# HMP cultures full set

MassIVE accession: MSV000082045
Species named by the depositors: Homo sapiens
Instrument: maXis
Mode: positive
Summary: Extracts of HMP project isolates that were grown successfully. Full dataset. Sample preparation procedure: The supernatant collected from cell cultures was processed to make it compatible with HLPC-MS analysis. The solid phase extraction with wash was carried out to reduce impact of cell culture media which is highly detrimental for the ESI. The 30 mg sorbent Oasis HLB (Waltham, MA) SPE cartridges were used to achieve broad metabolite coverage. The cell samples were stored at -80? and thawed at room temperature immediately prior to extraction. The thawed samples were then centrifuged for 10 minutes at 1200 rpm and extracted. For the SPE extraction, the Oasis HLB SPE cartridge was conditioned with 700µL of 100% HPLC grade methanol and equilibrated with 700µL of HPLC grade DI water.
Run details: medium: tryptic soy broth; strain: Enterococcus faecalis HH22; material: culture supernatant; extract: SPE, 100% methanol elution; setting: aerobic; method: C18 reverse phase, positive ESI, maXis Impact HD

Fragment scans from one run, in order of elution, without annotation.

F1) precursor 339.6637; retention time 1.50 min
strong (>30%): 147.0714 190.0573 227.0977 235.0789 244.1263 304.1023 323.1153
medium (5-30%): 86.0897 110.0678 144.0483 189.0688 217.0683 218.0535 235.0452 251.1487 260.1154 267.0500 294.1216 315.0592 318.6615 322.1073 331.1597

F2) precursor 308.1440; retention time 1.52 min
strong (>30%): 84.0722 104.0450 129.0966 188.0672 275.1384 284.1429
medium (5-30%): 84.0334 86.0883 102.0481 116.0635 133.0254 146.0523 150.0530 171.0824 195.1077 205.0950 211.1185 222.1203 240.1317 241.1356 247.1084 306.1447

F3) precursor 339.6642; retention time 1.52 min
strong (>30%): 110.0638 147.0741 165.0777 189.0746 190.0603 235.0792 244.1279 304.1059 322.1172
medium (5-30%): 83.0521 86.0907 130.0442 173.0505 191.0604 193.0681 217.0655 227.1034 236.0798 271.0755 301.1685 315.0574 316.0743

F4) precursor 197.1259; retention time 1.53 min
strong (>30%): 197.1263
medium (5-30%): 154.0686 169.1286
weak (<5%): 95.0763 98.0520 100.0698 103.0474 109.0802 124.1056 125.1097 137.0649 141.1349 170.1310 180.0980 181.0992 182.0786

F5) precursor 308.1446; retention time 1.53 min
strong (>30%): 84.0362 84.0731 129.0965 150.0524 188.0688 205.0922 240.1299 275.1362 284.1427
medium (5-30%): 85.0423 130.0449 133.0340 146.0423 171.0923 181.0908 191.0826 195.1142 211.1131 222.1175 223.1054 268.1312 286.1388

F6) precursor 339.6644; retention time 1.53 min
strong (>30%): 147.0730 190.0575 235.0798 304.1038 322.1122
medium (5-30%): 110.0653 130.0431 161.0461 174.0620 189.0692 204.1064 207.0890 217.0683 218.0542 219.0598 244.1255 260.9548 293.8844 305.1050 311.0959 315.0639 323.1213

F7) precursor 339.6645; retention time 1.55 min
strong (>30%): 130.0460 190.0591 235.0810 244.1281 304.1082 315.0646 322.1119
medium (5-30%): 84.0722 85.9995 86.0853 111.0704 134.0689 147.0706 162.0603 168.0226 170.0382 189.0735 217.0654 219.1140 227.1111 292.1108 294.1180

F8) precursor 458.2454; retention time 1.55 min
strong (>30%): 86.0886 120.0751 197.1261 203.1005 217.1158 244.1296 261.1223
medium (5-30%): 84.0374 84.0703 128.0773 129.0952 136.0692 183.1059 185.1647 204.1070 242.1435 245.1336 262.1248 327.1149 357.1865 373.1766 456.2045

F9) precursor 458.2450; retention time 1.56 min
strong (>30%): 84.0717 86.0885 136.0711 197.1266 203.1001 217.1186 244.1289 261.1236
medium (5-30%): 107.0423 129.0963 141.0964 166.0882 169.1307 204.0991 205.1022 225.1203 239.1527 242.1525 262.1263 327.1216 391.7229 449.2416

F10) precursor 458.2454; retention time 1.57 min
strong (>30%): 203.1009 244.1290 261.1232
medium (5-30%): 84.0744 86.0873 116.0649 120.0739 129.0963 136.0711 140.1281 154.0713 169.0938 169.1311 197.1240 198.1287 215.1326 217.1129 242.1460 262.1217 343.2049 356.1898 359.1454

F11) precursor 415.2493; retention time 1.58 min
strong (>30%): 197.1267 219.1087 237.1176 316.1908
medium (5-30%): 86.0857 132.0953 143.1276 169.1294 172.1923 183.1431 211.1201 211.1463 220.1078 221.1143 230.1472 253.0589 284.1403 286.1485 294.0237 303.1015 320.1248 365.6685

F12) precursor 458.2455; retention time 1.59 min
strong (>30%): 86.0892 203.1004 217.1160 244.1266 261.1220
medium (5-30%): 84.0371 84.0704 87.0944 129.0962 130.1009 197.1240 204.1033 240.1360 242.1461 245.1320 257.1576 341.2511 343.2022 356.1888 392.2289 455.2302 456.3252

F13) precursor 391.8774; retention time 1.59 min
strong (>30%): 197.1252
medium (5-30%): 84.0726 86.0865 120.0735 129.0966 130.0368 155.0768 195.1018 198.1284 199.0981 200.1063 215.1375 217.1192 244.1298 385.8701
weak (<5%): 132.0717 148.0510 154.0689 226.1151 237.1337 340.6732 371.1975

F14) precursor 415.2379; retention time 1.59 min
strong (>30%): 219.1095 316.1844
medium (5-30%): 98.0522 102.0489 141.1349 159.0883 169.1307 183.1546 184.1340 197.1296 211.1438 216.0306 220.1145 229.1511 237.1210 242.0733 307.0999 310.2135 320.1349 355.1675 373.4567 403.1723

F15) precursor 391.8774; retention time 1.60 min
strong (>30%): 84.0730 86.0884 129.0951 197.1264 217.1174 244.1263 245.1296
medium (5-30%): 116.0658 120.0588 147.0713 154.0838 157.0968 171.1057 198.1273 199.1021 223.1228 231.1052 243.1070 340.6834 371.2081 373.6825 374.1985

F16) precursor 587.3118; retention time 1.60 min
strong (>30%): 217.1206 587.3114
medium (5-30%): 84.0730 129.0961 141.1153 191.0996 195.1088 210.0443 228.9425 229.1165 232.0423 240.1286 328.1687 332.1470 404.1781 409.1662 482.2220 483.1393 488.5353 533.6425 578.7908 579.3140

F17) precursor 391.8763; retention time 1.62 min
strong (>30%): 84.0731 86.0885 129.0955 197.1240 199.1077 217.1219 244.1284 385.8713
medium (5-30%): 101.0649 120.0825 139.0824 191.0767 194.1233 195.1094 198.0855 199.1813 215.1719 222.1212 231.0985 243.1041 305.1878 309.1800

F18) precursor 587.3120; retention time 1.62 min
strong (>30%): 217.1160 587.3149
medium (5-30%): 84.0411 110.0552 129.0974 157.0572 189.0401 203.0971 210.0539 218.1132 226.1144 252.0870 268.0644 309.1056 314.2009 330.2125 370.0421 400.1807 479.2204 479.2600 484.3690 527.7833

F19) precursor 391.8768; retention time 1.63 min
strong (>30%): 84.0730 86.0891 129.0967 217.1182 244.1297
medium (5-30%): 84.0371 102.0479 139.0809 147.0597 152.1381 159.0861 197.1139 198.0840 199.1025 245.1273 246.1145 282.0711 313.1090 356.1972 358.1760 380.2014 383.1977

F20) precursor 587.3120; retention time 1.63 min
strong (>30%): 217.1157 587.3109
medium (5-30%): 84.0729 116.0653 129.0985 143.0789 159.0695 184.1517 199.0695 202.1228 202.9130 225.0996 257.0824 371.1933 397.0052 397.8946 399.0993 416.1906 421.1699 465.7590 520.0598 527.7711

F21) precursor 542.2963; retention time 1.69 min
strong (>30%): 244.1280
medium (5-30%): 86.0889 101.0662 141.0591 147.0735 186.0815 236.1383 245.1323 299.1726 331.1625 524.2858 539.3007 542.2986
weak (<5%): 130.0450 142.0681 158.0892 216.1174 237.1394 300.1662 318.0807 396.2228 486.2337

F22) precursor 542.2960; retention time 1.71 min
strong (>30%): 244.1268
medium (5-30%): 84.0362 86.0899 147.0717 150.0897 158.0882 168.0728 186.0842 236.1395 237.1396 245.1261 271.1751 299.1666 361.1878 371.1613 524.2886 542.3006
weak (<5%): 216.1229 226.1162 280.1270 437.2078 456.2195

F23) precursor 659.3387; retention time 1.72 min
strong (>30%): 659.3406
medium (5-30%): 129.0931 226.0805 226.1628 240.1338 243.1061 258.1079 259.0700 288.1647 293.0830 306.9710 310.1048 355.1288 384.2204 390.1623 391.1609 495.2677 513.3010 520.6617 545.3041 597.2952 642.3096

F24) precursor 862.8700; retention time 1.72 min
strong (>30%): 121.0220 274.0916 292.1004
medium (5-30%): 143.1133 167.0285 171.1088 179.0323 186.0702 197.0403 200.1326 214.0686 270.1498 275.0973 293.1090 300.1541 452.2039 470.2360 488.2422 569.2900 723.5162 777.3972 778.4092

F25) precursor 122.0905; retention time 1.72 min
strong (>30%): 105.0638
medium (5-30%): 104.9875 106.0656 122.0924
weak (<5%): 78.9751 79.0439 79.0557 95.0411 103.0458

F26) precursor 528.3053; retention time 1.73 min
strong (>30%): 183.1464 211.1407 217.1172 312.1927 318.1678 528.3070
medium (5-30%): 86.0871 102.0482 155.0787 171.1030 218.1179 219.1201 244.1182 244.1548 294.1798 301.1530 312.1481 313.1941 341.2222 365.2220 481.1700 510.2949

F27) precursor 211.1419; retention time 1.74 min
strong (>30%): 211.1413
medium (5-30%): 79.0410 83.9223 86.0885 87.0940 114.0838 115.9957 138.1236 154.0704 183.1480
weak (<5%): 84.0232 84.9513 97.0563 106.9564 165.0651 180.0777 183.9223

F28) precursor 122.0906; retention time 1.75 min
strong (>30%): 105.0624 122.0912
medium (5-30%): 106.0685
weak (<5%): 79.0285 96.0470 103.0475 112.8733 117.9522

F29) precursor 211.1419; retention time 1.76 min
strong (>30%): 211.1418
medium (5-30%): 86.0891 98.0375 114.0815 118.0580 120.0017 138.1220 155.0739 183.1518
weak (<5%): 84.9538 122.0795 127.0799 130.9958 152.0592 154.0681 165.0158 169.1038 171.0125 190.1212 194.0220 201.1259

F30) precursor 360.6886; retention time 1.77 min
strong (>30%): 84.0706 86.0900 110.0656 116.0641 215.1363 289.1575 360.6860
medium (5-30%): 102.0471 129.0972 144.0586 153.0650 167.1162 176.1183 185.0708 194.1114 238.0934 248.1554 251.1482 303.1515 310.1673 319.1479 352.1695

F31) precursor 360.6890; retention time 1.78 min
strong (>30%): 86.0888 110.0643 116.0650 289.1565 360.6871
medium (5-30%): 84.0728 84.9500 100.0558 126.0497 129.0605 129.0978 156.0757 199.1049 211.0616 215.1331 223.1597 226.1166 235.1279 253.1250 289.1205 341.0862 358.2026

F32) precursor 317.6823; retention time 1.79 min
strong (>30%): 84.0735 129.0963 130.0453 136.0702 142.0838 148.0559 173.1240 199.1819 244.1310 286.1644
medium (5-30%): 84.0363 91.0482 102.0470 119.0439 137.0737 147.0727 171.1452 197.1271 199.1109 201.1209 255.1114 275.1335

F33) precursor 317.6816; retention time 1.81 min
strong (>30%): 129.0978 136.0698 227.1007 244.1288 286.1646
medium (5-30%): 84.0376 84.0724 86.0884 101.0987 102.0462 130.0446 137.0720 142.0836 147.0402 147.0705 148.0549 173.1253 244.1566 245.1309 256.1644 292.1681 300.1650

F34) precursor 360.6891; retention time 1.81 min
strong (>30%): 84.0708 86.0868 116.0636 360.6914
medium (5-30%): 84.0323 110.0651 111.0666 118.0609 118.0782 129.1001 151.0260 171.1107 183.0558 212.1179 224.1523 226.1182 235.1187 243.1377 284.1829 289.1579 303.1508 315.2005

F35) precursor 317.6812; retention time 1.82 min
strong (>30%): 129.0965 136.0701 244.1268
medium (5-30%): 84.0348 84.0741 91.0455 102.0476 119.0424 130.0435 142.0814 147.0725 148.0588 227.1018 245.1290 254.1449 256.1679 275.1375 286.1655 292.1657 295.1703 309.1690 317.6791

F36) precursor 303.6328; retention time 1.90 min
strong (>30%): 86.0880 157.1279 185.1269
medium (5-30%): 85.0199 102.0459 130.0610 140.0645 146.0539 158.1253 159.0588 185.0848 188.0898 192.0725 203.1015 205.0969 228.1091 231.0943 231.1661 242.0936 263.1237 272.1292 282.0955

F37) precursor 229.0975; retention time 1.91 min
strong (>30%): 181.0933 229.0973
medium (5-30%): 125.0639 153.0600 153.0975 182.0958
weak (<5%): 84.0375 86.0890 87.0938 91.9974 95.0794 104.0438 104.0625 110.0645 118.9273 125.0265 145.0218 154.0702 167.9868 169.0933 212.0379 213.0229

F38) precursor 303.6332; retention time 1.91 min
strong (>30%): 84.0361 86.0893 130.0606 157.1288 185.1221
medium (5-30%): 87.0931 114.0973 120.0752 129.0641 131.0641 139.0445 140.0656 158.0130 160.0939 188.0688 203.1003 214.0105 216.9894 229.1000 231.0955 242.0899 284.0803

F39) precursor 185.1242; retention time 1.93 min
strong (>30%): 86.0881 185.1241
medium (5-30%): 84.9542 89.0258 112.1037 113.0993 114.0866 116.9881 125.9800 140.0969 148.9540 157.1290 159.9669
weak (<5%): 87.0859 114.9546 117.9719 136.9467 140.9933

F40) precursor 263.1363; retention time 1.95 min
strong (>30%): 86.0890 116.0622 120.0733 263.1379
medium (5-30%): 84.0724 85.0755 94.0640 121.0818 129.0970 130.0793 146.9168 147.1023 148.1135 151.0162 157.1284 185.0798 202.0731 230.0947 231.1556 239.0201 244.1637 245.1695

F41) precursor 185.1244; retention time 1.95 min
strong (>30%): 86.0883 185.1245
medium (5-30%): 112.1085 114.0848 140.1009 157.1272
weak (<5%): 87.0888 97.0619 116.9660 121.0943 128.0551 129.0591 142.9562 149.9719 158.1286 160.9668 161.0091 161.0681 162.0221 163.9364 172.0292 177.9790

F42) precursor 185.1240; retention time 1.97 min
strong (>30%): 86.0887 185.1240
medium (5-30%): 105.0167 112.1056 114.0802 130.0685 140.1003 157.1263
weak (<5%): 112.0322 114.9613 116.9398 116.9658 122.0000 128.9457 129.0539 131.9682 143.0743 148.9546 153.9502 159.1480 160.9582 180.0139

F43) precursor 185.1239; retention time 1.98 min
strong (>30%): 86.0889 140.1008 185.1237
medium (5-30%): 81.0630 112.1080 113.1084 113.9579 118.0761 118.9562 128.0441 130.0775 141.0428 142.9583 145.0318 157.1293 159.9644 160.9701 169.0676 170.0423 173.0424 173.0723 175.0639

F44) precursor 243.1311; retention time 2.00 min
strong (>30%): 86.0877 197.1249 225.1219
medium (5-30%): 84.0365 120.0726 198.1244 243.1304
weak (<5%): 85.0336 114.0683 129.0600 141.0611 152.0551 152.0961 156.0718 161.0250 186.0083 197.0360 207.0464 215.1399 226.1249 226.1407 229.7376

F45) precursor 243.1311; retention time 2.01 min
strong (>30%): 86.0882 197.1231 225.1240
medium (5-30%): 84.0006 84.0353 110.0629 120.0746 128.0964 129.0588 141.0603 153.1044 154.0704 198.1224
weak (<5%): 85.0404 126.0490 142.1006 152.1006 169.1237 178.1074 193.9848 199.1006 234.1169

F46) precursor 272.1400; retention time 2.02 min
strong (>30%): 84.0362 86.0885 130.0450 143.1118 148.0541 198.1219 226.1120 241.0800
medium (5-30%): 82.0540 83.0548 102.0455 115.0806 136.9838 167.0759 171.1161 181.0901 211.1400 217.0787 226.1401 229.0454 258.1057 268.1659

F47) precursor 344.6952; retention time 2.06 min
strong (>30%): 84.0709 86.0888 186.1189 200.1330
medium (5-30%): 110.0131 110.0635 120.0472 120.0757 121.0799 129.0968 141.0904 185.1591 189.1221 199.1108 217.1170 227.1392 228.1293 230.1450 244.1197 246.1488 311.1534 322.8439

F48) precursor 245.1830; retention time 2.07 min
strong (>30%): 86.0881
medium (5-30%): 87.0918 120.0747 132.0967 245.1834
weak (<5%): 130.0418 154.0710 199.1676

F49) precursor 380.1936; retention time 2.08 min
strong (>30%): 86.0880 186.1212
medium (5-30%): 84.0732 88.0344 125.0495 127.0782 129.0973 141.1045 155.0751 167.0756 169.0998 173.1258 175.1136 183.1162 187.1239 189.0977 201.1219 227.0676 255.1406 258.1598 284.1268 332.1165

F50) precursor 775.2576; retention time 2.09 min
strong (>30%): 677.2847 775.2562
medium (5-30%): 102.0467 104.0456 125.0630 143.0786 153.0614 181.0530 203.0947 229.1121 233.0917 254.1142 256.0953 261.0871 264.1003 282.1064 300.1186 330.1104 428.0958 431.1646 640.1561 658.1716

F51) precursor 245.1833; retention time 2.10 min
strong (>30%): 86.0883
medium (5-30%): 84.0364 120.0740 129.0985 245.1833
weak (<5%): 87.0656 98.0521 130.0462 132.1016 153.0611 165.0971 169.1169 172.1261 175.1081 181.0991 195.1013 199.1638 217.1212 221.9879 231.1115

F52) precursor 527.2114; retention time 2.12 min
strong (>30%): 86.0873 183.1066 201.1203 229.1160 299.0963 312.1537 330.1636 429.2334 527.2063
medium (5-30%): 102.0477 155.1178 181.0579 202.1238 203.0977 238.1498 266.1494 298.1359 333.1443 396.1143 411.2160 428.1409 430.2389

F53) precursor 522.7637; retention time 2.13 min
strong (>30%): 84.0725 86.0878 129.0955 148.0551 332.1436
medium (5-30%): 84.0355 131.1116 157.0913 185.0882 235.0899 239.1488 240.1317 242.1475 333.1498 356.1848 356.6901 391.7220 392.2263 405.7216 472.2412 513.7549 522.7643

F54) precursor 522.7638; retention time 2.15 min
strong (>30%): 86.0880 332.1439
medium (5-30%): 84.0374 84.0712 102.0464 129.0952 131.1117 148.0549 157.0937 185.0874 217.0776 235.0893 239.1478 240.1322 242.1476 314.1309 333.1459 356.1844 391.7245 405.7199 472.2405 522.7622

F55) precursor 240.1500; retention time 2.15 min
strong (>30%): 86.0880 110.0642 166.0582
medium (5-30%): 84.0362 87.0905 93.0500 95.0507 111.0664 116.0628 160.0217 178.1290 197.1295 223.1524 225.1671 229.1509 234.1220 235.1221
weak (<5%): 141.0810 163.0662 190.0880 217.1487 237.1211

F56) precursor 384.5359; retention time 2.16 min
strong (>30%): 101.0634 110.0644 155.0851 217.1148 229.1508 266.1221 286.1730 315.1519 363.1753
medium (5-30%): 84.0363 86.0872 183.1442 197.1249 199.1045 211.1396 235.1172 249.0962 259.1317 296.1583 314.1713 363.6766 364.1794

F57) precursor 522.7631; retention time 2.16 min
strong (>30%): 86.0885 129.0965 332.1437
medium (5-30%): 84.0728 102.0478 120.0755 131.1123 148.0554 195.1103 211.0991 222.1238 225.1148 235.0865 239.1480 240.1349 314.1357 333.1497 343.1946 356.1820 391.7237 392.2272 472.2306

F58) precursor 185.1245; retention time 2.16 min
strong (>30%): 86.0885 185.1240
medium (5-30%): 112.1056 140.1007 157.1278
weak (<5%): 86.0539 113.1048 113.1224 114.0202 114.0844 115.0864 115.9512 128.0438 129.0612 137.0337 143.0527 166.2037 169.9381 170.0419

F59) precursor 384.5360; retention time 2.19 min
strong (>30%): 110.0640 155.0871 217.1150 266.1223 296.1591 315.1518 363.1764 363.6773
medium (5-30%): 84.0356 86.0879 101.0631 183.1450 199.1045 207.1217 235.1177 237.1227 249.0951 259.1315 270.8162 301.1517 314.1697 378.8666

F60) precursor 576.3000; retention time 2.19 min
strong (>30%): 110.0637 217.1146 266.1212 314.1693 419.7163 576.3008
medium (5-30%): 101.0626 120.0738 155.0882 207.1192 213.1196 226.1162 235.1156 245.1246 249.0930 315.1717 331.1593 350.1341 363.1753 420.2215 428.2114 468.2468
